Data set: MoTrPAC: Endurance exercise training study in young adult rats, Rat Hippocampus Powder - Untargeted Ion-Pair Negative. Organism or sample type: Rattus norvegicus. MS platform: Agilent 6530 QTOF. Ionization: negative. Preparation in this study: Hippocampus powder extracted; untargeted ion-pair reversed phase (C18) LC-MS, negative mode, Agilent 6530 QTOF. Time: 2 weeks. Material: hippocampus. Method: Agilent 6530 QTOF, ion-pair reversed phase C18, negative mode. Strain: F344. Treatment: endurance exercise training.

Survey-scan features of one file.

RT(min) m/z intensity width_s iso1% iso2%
15.04 421.203 1.8e3 5 - -
15.04 575.374 1.7e3 7 - -
15.04 727.643 1.6e3 5 - -
15.04 664.380 1.1e3 5 - -
15.04 1019.157 1.1e3 5 - -
15.04 390.311 9.8e2 5 - -
15.06 496.313 4.1e3 5 - -
15.06 581.321 4.0e3 5 39 -
15.06 679.110 3.0e3 5 - -
15.06 337.206 2.4e3 4 - -
15.06 934.041 2.2e3 5 - -
15.06 727.377 2.1e3 6 - -
15.06 494.333 2.1e3 5 - -
15.06 731.624 2.0e3 5 - -
15.06 1166.697 1.7e3 5 - -
15.06 475.330 1.7e3 5 - -
15.06 1019.019 1.7e3 5 - -
15.06 571.854 1.6e3 5 - -
15.06 401.898 1.2e3 5 - -
15.06 653.229 1.2e3 4 - -
15.06 787.610 9.8e2 5 75 -
15.07 594.132 3.0e3 5 28 -
15.07 996.740 2.6e3 5 - -
15.07 1081.717 2.6e3 5 - -
15.07 849.062 2.2e3 5 - -
15.07 767.258 1.9e3 4 - -
15.07 667.623 1.9e3 5 - -
15.07 671.351 1.8e3 7 - -
15.07 608.352 1.4e3 4 - -
15.07 977.502 1.1e3 5 - -
15.07 995.507 9.9e2 5 - -
15.07 510.157 9.9e2 4 - -
15.11 629.274 2.4e3 6 - -
15.11 608.299 1.0e3 9 - -
15.11 632.298 9.2e2 8 - -
15.12 496.273 3.3e3 7 44 -
15.12 606.277 2.4e3 5 - -
15.12 764.029 1.6e3 5 - -
15.12 341.175 1.6e3 5 - -
15.12 701.241 1.4e3 3 - -
